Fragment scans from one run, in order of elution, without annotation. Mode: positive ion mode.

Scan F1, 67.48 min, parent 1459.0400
1442.464; 16% / 1441.346; 30% / 1440.693; 12% / 1336.322; 10%
1280.146; 15% / 1177.005; 10% / 886.569; 13% / 885.664; 18%
885.031; 20% / 882.922; 15% / 881.561; 15% / 879.383; 25%
876.693; 9% / 873.619; 12% / 871.666; 26% / 867.643; 19%
866.563; 9% / 863.652; 9% / 858.660; 29% / 857.663; 14%
854.616; 12% / 853.544; 31% / 852.752; 11% / 840.562; 15%
637.792; 19% / 604.662; 44% / 603.645; 100% / 601.594; 16%

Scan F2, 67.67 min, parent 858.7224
840.919; 6% / 799.782; 2% / 717.770; 63% / 593.575; 2%
186.003; 7% / 184.984; 23% / 183.974; 100%

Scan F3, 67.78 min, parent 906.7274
890.022; 9% / 889.139; 15% / 888.237; 8% / 863.733; 6%
848.963; 3% / 847.805; 34% / 846.784; 42% / 845.878; 8%
824.895; 10% / 821.844; 3% / 765.861; 9% / 723.896; 4%
722.948; 3% / 633.379; 5% / 605.746; 3% / 594.692; 8%
549.680; 4% / 548.572; 4% / 535.694; 3% / 521.682; 7%
507.610; 11% / 465.540; 8% / 437.536; 5% / 429.140; 4%
423.480; 4% / 409.412; 4% / 184.836; 3% / 184.026; 100%

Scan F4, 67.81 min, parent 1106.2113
555.617; 5% / 554.615; 48% / 553.612; 100% / 552.609; 56%
297.335; 3% / 296.332; 5%

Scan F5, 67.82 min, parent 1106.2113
554.461; 27% / 553.663; 100% / 552.970; 52%

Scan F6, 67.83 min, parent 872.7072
855.857; 4% / 854.994; 11% / 853.991; 4% / 814.779; 2%
813.741; 8% / 812.857; 3% / 687.753; 21% / 608.579; 4%
183.979; 100%

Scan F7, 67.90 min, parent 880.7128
862.941; 2% / 837.720; 14% / 821.731; 66% / 820.739; 100%
819.749; 9% / 739.797; 8% / 697.757; 2% / 696.766; 3%
674.747; 2% / 183.997; 46%

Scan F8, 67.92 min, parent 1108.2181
556.620; 18% / 555.617; 66% / 554.615; 100% / 553.612; 66%
552.609; 16% / 298.338; 2% / 297.335; 4% / 296.332; 3%

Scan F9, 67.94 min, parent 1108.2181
556.701; 14% / 555.706; 61% / 554.753; 100% / 553.815; 75%
552.788; 21%

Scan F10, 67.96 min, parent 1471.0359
1461.946; 23% / 1454.188; 24% / 1453.283; 86% / 1411.477; 22%
1216.370; 24% / 1214.859; 24% / 907.661; 24% / 904.489; 24%
903.457; 51% / 898.692; 30% / 896.568; 46% / 895.651; 60%
880.812; 42% / 879.511; 86% / 878.376; 72% / 877.396; 58%
870.612; 78% / 869.503; 79% / 868.626; 42% / 867.439; 100%
865.678; 27% / 852.506; 25% / 851.331; 36% / 850.480; 25%
605.566; 41% / 604.587; 24% / 602.781; 22% / 573.505; 33%

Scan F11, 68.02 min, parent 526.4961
526.499; 100% / 507.571; 1%

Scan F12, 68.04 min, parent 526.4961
508.516; 93% / 507.662; 100%

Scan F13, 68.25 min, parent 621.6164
604.663; 13% / 603.670; 46% / 602.753; 18% / 593.828; 17%
592.822; 21% / 565.396; 11% / 463.540; 6% / 435.524; 8%
365.388; 100% / 347.376; 86% / 309.318; 59% / 297.209; 68%
291.349; 7% / 281.333; 12% / 267.222; 13% / 257.252; 14%
253.233; 21% / 239.176; 58% / 225.176; 42% / 211.153; 48%
197.103; 33% / 183.182; 45% / 169.111; 37% / 155.086; 40%
141.037; 32% / 137.101; 6% / 127.001; 23% / 113.079; 14%

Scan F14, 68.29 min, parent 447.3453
431.166; 3% / 429.410; 4% / 307.144; 34% / 289.076; 100%
148.914; 7% / 141.019; 77% / 99.020; 21% / 85.047; 27%

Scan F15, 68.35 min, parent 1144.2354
1135.435; 8% / 1127.087; 31% / 1126.259; 59% / 1109.059; 9%
1101.245; 7% / 1090.181; 8% / 1086.092; 12% / 1084.179; 21%
1068.125; 6% / 1062.266; 8% / 1036.586; 6% / 1012.135; 8%
852.621; 8% / 806.844; 9% / 749.737; 9% / 592.804; 100%
578.757; 9% / 566.770; 7% / 553.758; 7% / 552.761; 81%
546.527; 13% / 541.622; 12% / 540.542; 19% / 533.619; 19%
532.448; 9% / 518.543; 7% / 506.322; 7% / 447.814; 7%

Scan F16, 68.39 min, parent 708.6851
708.681; 4% / 669.779; 4% / 651.210; 4% / 650.500; 6%
627.623; 5% / 622.806; 8% / 606.647; 7% / 558.933; 4%
552.611; 25% / 551.324; 6% / 532.908; 5% / 514.887; 11%
504.293; 4% / 495.265; 10% / 448.802; 8% / 430.793; 7%
374.856; 4% / 352.390; 6% / 348.944; 4% / 296.334; 5%
241.995; 4% / 186.078; 16% / 185.077; 28% / 184.073; 100%
146.982; 5% / 125.000; 4% / 97.100; 6% / 95.085; 7%

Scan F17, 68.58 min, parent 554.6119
535.886; 100% / 297.523; 30% / 296.555; 26%

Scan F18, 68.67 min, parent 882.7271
865.960; 7% / 864.935; 23% / 864.018; 8% / 847.906; 3%
839.816; 4% / 839.174; 2% / 824.985; 7% / 823.796; 26%
822.684; 25% / 797.869; 20% / 797.243; 3% / 795.370; 7%
777.821; 3% / 763.814; 2% / 749.793; 2% / 741.845; 5%
719.942; 5% / 699.808; 3% / 626.566; 6% / 609.482; 3%
581.704; 2% / 507.651; 5% / 504.529; 7% / 479.703; 3%
413.384; 3% / 306.070; 2% / 184.950; 6% / 184.012; 100%

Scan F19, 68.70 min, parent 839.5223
822.642; 15% / 821.923; 14% / 821.004; 5% / 796.777; 7%
795.797; 5% / 792.698; 15% / 781.706; 4% / 780.703; 100%
779.673; 32% / 762.631; 10% / 754.540; 5% / 656.744; 5%
654.724; 7% / 564.507; 4% / 465.541; 53% / 464.522; 31%
463.485; 51% / 447.481; 36% / 445.495; 32% / 342.096; 7%
341.063; 5% / 340.060; 8% / 335.124; 5%

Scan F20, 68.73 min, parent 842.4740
842.477; 60% / 625.519; 12% / 597.488; 20% / 571.470; 3%
569.457; 11% / 521.457; 13% / 495.441; 28% / 451.415; 9%
423.384; 4% / 367.320; 2% / 313.253; 5% / 285.243; 4%
211.206; 3% / 203.180; 4% / 201.164; 4% / 184.073; 100%
173.132; 2% / 159.117; 2% / 145.101; 2% / 135.117; 2%
133.102; 3% / 131.086; 3% / 123.117; 2% / 121.101; 2%
119.085; 3% / 109.101; 4% / 95.085; 5%

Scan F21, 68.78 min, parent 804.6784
787.803; 7% / 786.923; 8% / 785.872; 3% / 769.874; 2%
745.660; 4% / 663.581; 5% / 619.732; 2% / 605.645; 23%
575.607; 4% / 561.572; 8% / 549.683; 4% / 547.579; 19%
535.649; 3% / 533.562; 39% / 523.568; 3% / 522.688; 2%
521.589; 3% / 519.529; 5% / 507.521; 7% / 505.549; 2%
185.027; 3% / 184.023; 100%

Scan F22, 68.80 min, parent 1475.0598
1457.385; 17% / 1456.546; 8% / 1415.383; 9% / 900.615; 100%
899.550; 77% / 898.605; 15% / 897.655; 11% / 882.605; 67%
881.598; 40% / 880.641; 15% / 876.605; 22% / 875.670; 37%
874.630; 46% / 873.612; 41% / 872.584; 80% / 871.675; 97%
856.757; 15% / 855.498; 10% / 854.607; 55% / 853.583; 46%
849.598; 8% / 746.681; 11% / 604.656; 9% / 602.696; 26%
601.593; 13% / 600.580; 13% / 599.559; 22% / 576.660; 14%

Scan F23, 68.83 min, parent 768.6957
709.515; 39% / 627.534; 21% / 585.531; 4% / 579.526; 15%
578.523; 7% / 563.542; 10% / 551.495; 23% / 550.491; 14%
549.487; 4% / 525.479; 12% / 524.475; 9% / 523.464; 46%
522.460; 37% / 521.457; 11% / 497.448; 31% / 496.445; 31%
495.434; 37% / 494.429; 29% / 493.425; 8% / 469.416; 13%
468.413; 17% / 467.409; 6% / 341.305; 7% / 184.073; 100%
164.009; 4% / 146.982; 10% / 109.101; 4% / 95.085; 5%

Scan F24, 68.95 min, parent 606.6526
589.601; 3% / 588.671; 6% / 396.449; 2% / 368.391; 2%
356.399; 9% / 340.370; 100% / 326.369; 3% / 312.325; 5%
300.310; 6% / 284.257; 82%

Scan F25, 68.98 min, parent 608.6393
591.667; 100% / 590.801; 86% / 589.820; 9% / 552.390; 50%
551.540; 9% / 550.536; 6% / 548.495; 5% / 547.686; 6%
496.418; 6% / 370.421; 11% / 357.404; 8% / 356.412; 29%
342.358; 16% / 341.365; 83% / 340.382; 54% / 300.320; 31%
286.286; 11% / 285.270; 61% / 284.275; 68% / 272.325; 5%

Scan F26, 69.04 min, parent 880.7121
863.861; 25% / 862.972; 7% / 862.008; 4% / 845.801; 3%
837.757; 6% / 824.858; 2% / 822.613; 4% / 821.750; 100%
820.808; 86% / 819.883; 5% / 795.825; 3% / 739.877; 5%
697.777; 3% / 696.841; 2% / 675.779; 3% / 635.660; 5%
633.720; 12% / 623.584; 4% / 621.577; 4% / 609.681; 3%
607.719; 7% / 595.560; 4% / 581.548; 2% / 551.525; 2%
535.562; 81% / 311.290; 6% / 293.314; 3% / 184.027; 49%

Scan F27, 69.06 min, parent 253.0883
236.215; 14% / 235.077; 100% / 225.230; 5% / 221.097; 3%
217.229; 10% / 210.961; 72% / 207.126; 15% / 197.113; 5%
196.112; 21% / 194.942; 75% / 192.978; 56% / 189.217; 2%
178.203; 4% / 169.015; 8% / 165.106; 5% / 157.087; 2%
153.150; 3% / 151.055; 5% / 139.093; 3% / 138.100; 8%
137.095; 6% / 125.165; 3% / 123.127; 3% / 110.923; 2%
97.075; 5%

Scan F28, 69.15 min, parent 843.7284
827.829; 100% / 827.100; 12% / 809.830; 16% / 785.824; 3%
703.829; 6% / 659.774; 6% / 627.615; 5% / 603.644; 55%
601.630; 20% / 599.594; 26% / 575.611; 21% / 573.584; 79%
571.610; 7% / 549.556; 13% / 547.555; 43% / 545.557; 47%
521.530; 16% / 339.304; 5% / 184.016; 31%

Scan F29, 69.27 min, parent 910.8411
793.606; 6% / 504.347; 3% / 283.018; 3% / 186.078; 6%
185.077; 19% / 184.073; 100% / 146.982; 3% / 125.000; 3%

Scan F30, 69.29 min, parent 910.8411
893.811; 80% / 892.809; 73% / 875.920; 14% / 863.701; 19%
854.005; 10% / 852.864; 100% / 851.788; 31% / 850.781; 33%
847.582; 19% / 833.721; 9% / 825.801; 27% / 763.978; 9%
749.697; 12% / 735.772; 13% / 655.771; 15% / 651.681; 16%
650.604; 9% / 635.721; 12% / 634.671; 14% / 629.612; 12%
625.623; 9% / 562.652; 9% / 507.672; 24% / 497.580; 9%
479.488; 24% / 469.504; 19% / 441.368; 20% / 283.031; 9%

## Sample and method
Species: Homo sapiens
MS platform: LTQ Orbitrap Velos
Study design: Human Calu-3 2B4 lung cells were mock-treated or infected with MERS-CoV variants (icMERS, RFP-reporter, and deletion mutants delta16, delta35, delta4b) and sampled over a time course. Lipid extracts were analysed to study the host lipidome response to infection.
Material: Calu-3 2B4 cells
Treatment: mock infection
Method: lipidomics, positive mode
Time: 24 hours
Dataset: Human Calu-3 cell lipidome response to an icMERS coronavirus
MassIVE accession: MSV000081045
